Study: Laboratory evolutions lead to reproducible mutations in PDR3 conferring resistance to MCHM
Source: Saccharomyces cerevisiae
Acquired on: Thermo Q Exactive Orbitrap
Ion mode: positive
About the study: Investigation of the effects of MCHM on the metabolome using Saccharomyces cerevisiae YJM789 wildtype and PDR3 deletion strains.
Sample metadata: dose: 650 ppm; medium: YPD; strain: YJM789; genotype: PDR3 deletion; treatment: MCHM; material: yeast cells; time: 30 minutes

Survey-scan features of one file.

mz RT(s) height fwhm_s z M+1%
274.873 5 8.3e4 6 - -
144.976 5 7.3e4 5 - -
132.035 5 8.7e4 3 - -
450.379 5 6.8e4 6 - -
395.168 6 7.0e4 6 - -
61.042 7 1.4e5 5 - -
311.220 7 6.1e4 7 - -
64.018 8 9.0e4 5 - -
471.221 8 6.5e4 4 - -
473.345 9 7.5e4 8 - -
367.173 9 7.2e4 6 - -
708.512 10 1.3e6 3 1 50
680.480 10 1.2e6 3 - -
663.454 10 9.3e5 3 - -
338.342 11 1.2e6 3 - -
210.170 11 1.2e6 2 - -
398.241 11 6.0e5 3 - -
226.180 11 5.3e5 2 - -
415.212 12 2.6e6 3 1 28
137.108 12 1.8e6 2 - -
298.223 12 1.6e6 2 - -
296.243 12 1.3e6 3 - -
437.194 12 1.1e6 3 - -
326.254 12 7.7e5 3 - -
453.168 12 4.3e5 4 - -
384.296 12 3.7e5 2 - -
244.191 12 3.6e5 5 - -
542.354 12 3.6e5 4 - -
498.328 12 3.3e5 5 - -
123.092 13 2.0e6 3 - -
270.191 13 1.2e6 3 - -
328.233 13 8.1e5 5 - -
212.149 13 5.3e5 5 - -
133.086 13 3.5e5 3 - -
282.191 13 3.3e5 6 - -
237.170 13 3.0e5 5 - -
89.060 13 2.8e5 5 - -
170.081 13 2.4e5 5 - -
115.087 13 2.2e5 3 - -
298.186 13 2.1e5 6 - -
300.202 13 2.6e6 5 1 11
169.097 13 2.4e6 3 - -
388.254 13 2.1e6 6 1 15
132.066 13 2.0e6 4 - -
239.149 13 1.9e6 5 1 9
277.118 13 1.7e6 2 - -
171.113 13 1.6e6 2 - -
166.087 13 1.5e6 3 - -
112.018 13 1.5e6 4 - -
245.095 13 1.4e6 3 - -
256.176 13 1.4e6 5 - -
432.281 13 1.3e6 5 - -
125.071 13 1.2e6 4 - -
261.124 13 1.2e6 2 - -
132.532 13 9.7e5 4 - -
476.307 13 9.5e5 4 - -
146.118 13 9.5e5 6 - -
110.021 13 9.1e5 3 - -
146.081 13 9.0e5 2 - -
305.157 13 8.7e5 6 - -
520.332 13 7.7e5 2 - -
218.103 13 7.2e5 2 - -
161.092 13 7.1e5 3 - -
148.061 13 6.8e5 13 - -
233.059 13 6.7e5 2 - -
349.184 13 6.6e5 3 - -
90.056 13 6.5e5 5 - -
156.066 13 6.1e5 2 - -
227.139 13 6.0e5 2 - -
120.081 13 6.0e5 3 - -
197.092 13 5.9e5 3 - -
231.134 13 5.9e5 2 - -
205.097 13 5.9e5 2 - -
174.076 13 5.4e5 2 - -
283.175 13 5.3e5 6 - -
234.134 13 5.3e5 2 - -
171.186 13 5.1e5 4 - -
204.123 13 4.7e5 5 - -
129.103 13 4.6e5 4 - -
261.145 13 4.5e5 2 - -
229.065 13 4.3e5 2 - -
608.386 13 4.1e5 3 - -
393.210 13 4.0e5 3 - -
183.077 13 4.0e5 2 - -
316.130 13 3.9e5 2 - -
225.087 13 3.8e5 2 - -
134.045 13 3.8e5 11 - -
372.259 13 3.6e5 5 - -
114.055 13 3.5e5 3 - -
284.161 13 3.5e5 4 - -
90.508 13 3.2e5 5 - -
328.187 13 2.9e5 2 - -
174.055 13 2.8e5 3 - -
112.021 13 2.6e5 5 - -
652.412 13 2.5e5 3 - -
270.155 13 2.3e5 3 - -
173.202 13 2.3e5 5 - -
248.103 13 2.2e5 3 - -
485.260 13 2.1e5 3 - -
409.184 13 1.9e5 9 - -
128.071 13 1.9e5 7 - -
130.065 13 1.9e5 10 - -
275.111 13 1.9e5 4 - -
113.017 13 1.8e5 3 - -
124.076 13 1.5e5 6 - -
141.984 13 1.2e5 14 - -
155.081 15 1.7e6 4 - -
546.401 15 1.5e5 27 - -
165.066 16 2.3e5 3 - -
365.158 16 1.8e5 5 - -
119.061 16 1.1e5 3 - -
162.066 17 2.4e5 3 - -
104.071 17 2.4e5 4 - -
453.210 17 1.7e5 12 - -
196.108 17 1.4e6 3 - -
199.108 17 1.3e6 4 - -
143.082 17 4.4e5 5 - -
188.074 17 4.0e5 4 - -
183.113 17 4.0e5 5 - -
137.071 17 3.7e5 4 - -
127.087 17 2.5e5 6 - -
341.158 17 1.9e5 6 - -
415.195 17 1.8e5 6 - -
345.152 17 1.7e5 7 - -
497.236 17 1.6e5 12 - -
581.257 17 1.3e5 11 - -
427.194 17 1.1e5 5 - -
317.111 17 1.0e5 5 - -
477.231 17 1.0e5 6 - -
517.262 17 7.1e4 3 - -
229.119 18 1.4e6 7 - -
173.129 18 1.2e6 5 - -
242.100 18 4.2e5 4 - -
523.325 18 3.6e5 8 1 33
372.347 18 3.3e5 17 - -
195.110 18 3.2e5 3 - -
579.387 18 2.9e5 18 1 30
425.215 18 2.4e5 10 - -
711.393 18 2.3e5 22 1 33
385.184 18 2.2e5 7 - -
471.221 18 2.2e5 10 - -
397.184 18 1.8e5 7 - -
138.078 18 1.7e5 14 - -
455.226 18 1.7e5 7 - -
399.199 18 1.6e5 8 - -
336.117 18 1.5e5 4 - -
569.382 18 1.5e5 6 - -
397.220 18 1.5e5 9 - -
403.194 18 1.4e5 8 - -
381.189 18 1.4e5 7 - -
413.179 18 1.4e5 6 - -
383.204 18 1.4e5 10 - -
441.210 18 1.3e5 7 - -
272.259 18 1.3e5 18 - -
216.982 18 1.2e5 6 - -
369.225 18 1.2e5 46 - -
387.199 18 1.1e5 7 - -
383.168 18 1.1e5 5 - -
497.273 18 1.1e5 3 - -
353.158 18 1.0e5 5 - -
156.078 18 9.9e4 9 - -
367.173 18 9.3e4 13 - -
244.227 18 8.9e4 9 - -
427.231 18 8.7e4 7 - -
84.045 19 7.5e5 6 - -
211.108 19 5.5e5 6 - -
522.598 19 4.6e5 3 - -
227.139 19 4.2e5 5 - -
130.045 19 2.9e5 4 - -
174.014 19 2.7e5 6 - -
201.033 19 2.2e5 6 - -
176.038 19 2.0e5 15 - -
322.138 19 1.7e5 7 - -
131.047 19 1.5e5 3 - -
411.199 19 1.2e5 6 - -
201.070 19 1.1e5 3 - -
439.231 19 1.0e5 10 - -
117.139 19 9.0e4 6 - -
126.103 19 8.8e4 14 - -
144.066 20 1.6e6 6 1 7
437.194 20 7.3e5 8 1 29
239.100 20 6.5e5 6 - -
125.083 20 6.3e5 10 - -
123.048 20 4.0e5 3 - -
525.304 20 3.9e5 11 1 29
130.055 20 2.8e5 4 - -
130.087 20 2.6e5 12 - -
205.962 20 2.5e5 6 - -
159.113 20 2.4e5 5 - -
189.988 20 2.4e5 6 - -
120.066 20 2.1e5 9 - -
258.077 20 1.8e5 6 - -
443.226 20 1.7e5 8 - -
336.153 20 1.5e5 5 - -
245.059 20 1.4e5 13 - -
362.169 20 1.2e5 4 - -
269.111 20 1.2e5 3 - -
188.958 20 1.1e5 27 - -
172.061 20 1.1e5 6 - -
116.082 20 9.8e4 11 - -
310.138 20 8.8e4 3 - -
515.247 20 8.7e4 5 - -
280.137 21 1.3e6 3 - -
162.076 21 9.0e5 6 - -
190.071 21 7.1e5 8 - -
170.093 21 5.4e5 3 - -
368.425 21 4.1e5 10 1 27
102.056 21 3.0e5 5 - -
283.127 21 2.2e5 6 - -
211.069 21 1.7e5 3 - -
459.221 21 1.5e5 8 - -
380.179 21 1.3e5 3 - -
246.243 21 1.2e5 16 - -
499.252 21 1.2e5 8 - -
318.279 21 1.2e5 38 - -
157.109 21 1.2e5 22 - -
237.085 21 1.1e5 5 - -
127.051 21 1.1e5 6 - -
395.168 21 1.1e5 23 - -
204.087 21 7.7e4 3 - -
185.092 22 1.8e6 4 1 8
228.135 22 8.5e5 6 - -
217.119 22 5.2e5 7 - -
157.097 22 3.2e5 5 - -
160.080 22 2.9e5 7 - -
133.061 22 2.8e5 6 - -
215.103 22 1.7e5 11 - -
187.108 22 1.4e5 3 - -
162.113 22 1.3e5 4 - -
190.958 22 1.2e5 15 - -
375.345 22 8.8e4 8 - -
181.123 22 8.5e4 10 - -
314.171 22 8.4e4 4 - -
155.155 22 8.2e4 9 - -
402.249 22 8.1e4 16 - -
542.354 22 8.0e4 6 - -
146.060 22 2.4e6 6 1 10
189.087 22 1.8e5 6 - -
236.096 22 1.6e5 6 - -
285.335 22 1.5e5 65 - -
203.103 22 1.5e5 9 - -
186.076 22 1.2e5 4 - -
320.207 22 1.1e5 14 - -
247.129 22 1.0e5 5 - -
152.949 22 1.0e5 10 - -
434.275 22 9.9e4 20 - -
348.202 22 9.0e4 23 - -
147.077 23 9.3e5 6 - -
201.233 23 7.5e5 3 - -
213.087 23 4.5e5 6 - -
262.119 23 2.4e5 6 - -
128.144 23 2.3e5 4 - -
257.051 23 1.9e5 4 - -
232.129 23 1.7e5 12 - -
260.067 23 1.3e5 4 - -
314.342 23 1.1e5 28 - -
296.243 23 9.8e4 19 - -
148.097 23 9.5e4 4 - -
450.270 23 9.4e4 6 - -
478.301 23 9.1e4 6 - -
494.296 23 8.5e4 7 - -
348.238 23 8.0e4 6 - -
97.040 24 2.1e6 3 - -
116.071 24 5.6e5 10 - -
190.993 24 2.4e5 7 - -
234.035 24 2.3e5 4 - -
200.103 24 1.5e5 6 - -
200.238 24 1.2e5 15 - -
244.206 24 1.1e5 13 - -
416.215 24 9.7e4 15 - -
169.086 24 9.5e4 6 - -
374.254 24 8.9e4 6 - -
270.316 24 8.7e4 12 - -
464.285 24 8.1e4 7 - -
334.295 24 8.0e4 3 - -
446.275 24 8.0e4 14 - -
394.244 24 7.6e4 5 - -
462.270 24 7.5e4 5 - -
99.045 24 7.1e4 6 - -
199.108 25 2.2e6 5 1 9
241.170 25 8.5e5 3 - -
213.124 25 7.1e5 5 - -
167.155 25 5.3e5 7 - -
219.186 25 2.7e5 3 - -
173.092 25 1.9e5 5 - -
158.191 25 1.3e5 9 - -
548.379 25 1.2e5 20 - -
466.301 25 1.0e5 11 - -
462.306 25 8.0e4 14 - -
268.212 25 7.6e4 9 - -
476.286 25 7.5e4 3 - -
430.244 26 8.8e5 4 - -
205.170 26 4.9e5 3 - -
280.181 26 4.0e5 4 - -
440.410 26 1.4e5 3 - -
346.223 26 1.4e5 28 - -
153.091 26 7.2e4 7 - -
211.127 26 5.9e5 3 - -
212.090 26 5.3e5 14 - -
242.150 26 4.7e5 8 - -
214.119 26 4.6e5 5 - -
277.086 26 4.3e5 11 - -
218.103 26 3.3e5 6 - -
115.051 26 2.7e5 4 - -
189.139 26 2.6e5 5 - -
249.054 26 1.1e5 14 - -
680.481 26 8.8e4 6 - -
191.155 27 2.0e6 5 1 14
266.165 27 1.4e6 3 - -
197.111 27 4.4e5 3 - -
215.155 27 2.6e5 3 - -
150.128 27 2.1e5 10 - -
144.081 27 1.9e5 6 - -
358.368 27 1.5e5 18 - -
235.039 27 1.3e5 10 - -
360.311 27 7.9e4 14 - -
199.123 28 2.1e6 4 1 15
177.139 28 1.7e6 4 - -
195.077 28 9.3e5 4 - -
171.077 28 8.1e5 4 - -
252.150 28 5.6e5 3 - -
271.181 28 2.7e5 3 - -
356.353 28 2.6e5 6 - -
330.337 28 2.1e5 18 - -
119.046 28 1.8e5 3 - -
127.051 28 1.2e5 3 - -
336.167 28 8.7e4 4 - -
254.160 28 8.3e4 6 - -
257.165 29 2.1e6 4 1 17
201.087 29 9.6e5 6 1 11
185.108 29 9.1e5 4 - -
201.139 29 4.6e5 5 - -
183.095 29 3.6e5 3 - -
194.154 29 3.5e5 4 - -
226.119 29 2.7e5 5 - -
182.191 29 1.4e5 30 - -
262.181 29 1.0e5 13 - -
190.050 29 8.4e4 6 - -
223.181 30 3.5e5 5 - -
273.160 30 2.4e5 4 - -
152.131 30 2.3e5 3 - -
238.134 30 2.3e5 3 - -
161.108 30 2.0e5 11 - -
219.098 30 1.7e5 10 - -
425.367 30 1.1e5 22 - -
311.147 30 9.5e4 22 - -
368.265 30 8.6e4 6 - -
586.380 30 7.0e4 8 - -
206.046 30 1.2e6 4 - -
187.123 30 8.9e5 4 - -
265.191 30 7.4e5 4 - -
267.078 30 5.8e5 6 - -
228.233 30 5.7e5 4 - -
180.139 30 4.2e5 4 - -
153.139 30 4.0e5 5 - -
144.139 30 3.7e5 7 - -
219.149 30 2.6e5 3 - -
259.181 30 2.1e5 3 - -
326.171 30 2.0e5 7 - -
148.112 30 1.8e5 4 - -
181.097 30 1.6e5 6 - -
83.064 30 1.5e5 15 - -
199.181 30 1.2e5 29 - -
158.097 30 1.2e5 33 - -
116.144 30 1.2e5 4 - -
229.166 30 1.1e5 3 - -
84.045 30 1.0e5 10 - -
218.114 30 1.0e5 5 - -
422.384 30 9.3e4 14 - -
313.163 30 8.6e4 21 - -
245.096 31 1.1e6 6 - -
137.046 31 1.1e6 6 - -
253.093 31 8.2e5 5 - -
300.156 31 5.5e5 12 - -
209.165 31 4.7e5 6 - -
368.292 31 3.6e5 23 - -
121.065 31 2.7e5 7 - -
173.071 31 2.5e5 6 - -
276.134 31 2.3e5 6 - -
175.123 31 2.0e5 6 - -
134.097 31 2.0e5 3 - -
239.225 31 1.3e5 7 - -
269.165 31 1.3e5 3 - -
247.111 31 1.2e5 4 - -
147.064 31 1.0e5 5 - -
241.080 31 9.5e4 12 - -
117.111 31 6.9e4 9 - -
251.176 32 6.1e5 5 - -
245.165 32 4.4e5 4 - -
275.075 32 3.6e5 5 - -
283.104 32 2.7e5 5 - -
178.993 32 2.6e5 12 - -
305.086 32 2.5e5 5 - -
214.123 32 2.5e5 3 - -
271.275 32 1.8e5 3 - -
205.134 32 1.3e5 3 - -
114.128 32 1.0e5 21 - -
247.092 32 9.8e4 8 - -
69.046 32 9.1e4 23 - -
112.021 32 8.7e4 9 - -
